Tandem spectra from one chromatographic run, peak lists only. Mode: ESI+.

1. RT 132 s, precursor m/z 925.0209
small (≤ 10 %) at m/z 227.917 454.930 565.962 566.950 677.971 678.963 789.981 922.399 922.617 922.828.
medium (10–30 %) at m/z 923.011.
large (> 30 %) at m/z 922.008.

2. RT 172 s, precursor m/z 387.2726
small (≤ 10 %) at m/z 136.977 138.968 156.135 172.996 179.121 207.131 299.033 308.967.
medium (10–30 %) at m/z 178.120 206.134 223.142.
large (> 30 %) at m/z 205.130.

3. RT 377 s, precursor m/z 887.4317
small (≤ 10 %) at m/z 182.046 213.165 300.143 436.235 441.182 492.294 546.290 604.366 605.372 649.342 735.362.
medium (10–30 %) at m/z 178.031 615.339 647.348 663.371 708.375 709.372 767.391 768.391 827.418.
large (> 30 %) at m/z 707.370 887.436.

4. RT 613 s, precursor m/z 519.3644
small (≤ 10 %) at m/z 407.240.
large (> 30 %) at m/z 519.366.

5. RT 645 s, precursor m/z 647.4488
small (≤ 10 %) at m/z 123.080 126.968 149.059 167.067 193.050 194.049 211.061 213.068 229.051 318.178 328.145 405.190 423.190 425.215 479.267 536.301 536.331 537.323 623.919.
medium (10–30 %) at m/z 535.320.
large (> 30 %) at m/z 647.446.

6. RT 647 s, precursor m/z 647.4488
small (≤ 10 %) at m/z 139.080 149.057 214.077 285.801 365.188 405.185 425.208 455.331 456.337 475.311 479.266 535.258 538.334 591.399 645.459.
medium (10–30 %) at m/z 213.077 423.199 424.206 535.325 536.327 537.338.
large (> 30 %) at m/z 647.449.

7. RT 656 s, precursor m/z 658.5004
small (≤ 10 %) at m/z 133.062 180.072.
medium (10–30 %) at m/z 161.059 179.069 189.054 197.079 226.077 243.084 355.210 377.194 467.335 468.341 489.315 544.361 546.372 549.345 601.443 602.442 656.482.
large (> 30 %) at m/z 207.065 225.075 658.495.

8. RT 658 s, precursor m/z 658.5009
small (≤ 10 %) at m/z 105.073 133.064 163.073 197.084.
medium (10–30 %) at m/z 161.060 179.070 189.054 226.079 243.085 355.210 377.194 434.249 467.336 468.347 489.317 546.377 549.339 601.444 656.481.
large (> 30 %) at m/z 207.065 225.075 658.502.

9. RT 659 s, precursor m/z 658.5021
small (≤ 10 %) at m/z 133.065 322.124 547.383 579.465.
medium (10–30 %) at m/z 161.059 189.054 197.080 207.063 226.079 243.086 355.209 377.197 434.249 467.336 489.314 549.341 601.440 656.492.
large (> 30 %) at m/z 179.071 225.075 546.375 658.499.

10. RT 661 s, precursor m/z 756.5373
small (≤ 10 %) at m/z 206.117 532.283 586.379.
medium (10–30 %) at m/z 239.098 246.144 256.134 274.140 275.144 292.157 302.141 303.132 321.154 341.007 383.204 472.262 585.393 644.415 696.518 697.521.
large (> 30 %) at m/z 320.151 584.391 756.536.

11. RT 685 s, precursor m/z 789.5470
small (≤ 10 %) at m/z 235.099 261.080 279.157 353.164 429.282 505.271 674.459 678.434 679.428 731.552 786.026.
medium (10–30 %) at m/z 189.089 207.102 617.414 677.432 729.525 730.538 786.588 787.591.
large (> 30 %) at m/z 279.085 297.093 789.548.

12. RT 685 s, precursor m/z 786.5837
medium (10–30 %) at m/z 161.098 189.088 207.099 217.088 218.090 233.078 251.088 298.100 505.272 595.415 598.719 674.458 677.432 678.448 707.521.
large (> 30 %) at m/z 235.096 279.085 297.095 353.161 617.402 729.532 786.584.

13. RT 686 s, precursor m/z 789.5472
small (≤ 10 %) at m/z 122.042 353.158 673.474.
medium (10–30 %) at m/z 187.079 207.100 208.105 217.087 235.094 280.085 299.093 565.306 618.406 674.455 677.425 730.527 786.592 787.587.
large (> 30 %) at m/z 279.085 297.097 617.400 729.530 789.547.

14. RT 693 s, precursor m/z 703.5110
small (≤ 10 %) at m/z 181.058 190.124 208.076 258.160 286.146 304.153 322.166 359.028 367.101 367.143 461.252 487.351 592.277 647.452.
medium (10–30 %) at m/z 479.259 480.268 592.386.
large (> 30 %) at m/z 591.386 703.508.

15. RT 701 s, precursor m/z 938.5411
small (≤ 10 %) at m/z 523.190 528.192 573.189 574.236 602.355 629.164 631.228 660.246 821.537.
medium (10–30 %) at m/z 525.215 543.235 555.188 556.182 557.184 575.258 604.237 630.216 938.541.
large (> 30 %) at m/z 601.228 602.233 603.230 629.223.

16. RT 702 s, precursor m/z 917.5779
small (≤ 10 %) at m/z 553.272 581.268 609.250.
medium (10–30 %) at m/z 465.232 480.250 503.245 504.246 521.254 547.230 566.245 606.247 608.254 640.285 799.552 885.552.
large (> 30 %) at m/z 552.272 565.243 579.259 580.264 607.252 639.279 917.576.

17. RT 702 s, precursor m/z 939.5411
small (≤ 10 %) at m/z 526.205 543.223 544.214 545.220 556.182 557.180 557.247 575.245 586.217 604.226 630.228 631.234 660.244 662.216.
medium (10–30 %) at m/z 525.201 555.186 574.228 603.229 629.222 939.547.
large (> 30 %) at m/z 601.230 602.232.

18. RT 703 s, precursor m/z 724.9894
small (≤ 10 %) at m/z 206.891 439.199 495.270 570.724 576.137 607.410 663.453 664.447 665.460 693.864 721.505.
medium (10–30 %) at m/z 687.443.
large (> 30 %) at m/z 685.433 686.441.

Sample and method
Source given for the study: Alcyonacea
Mass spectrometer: maXis 4G
Preparation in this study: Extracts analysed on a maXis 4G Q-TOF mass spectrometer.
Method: maXis 4G, LC-MS/MS
Dataset: SIO coral
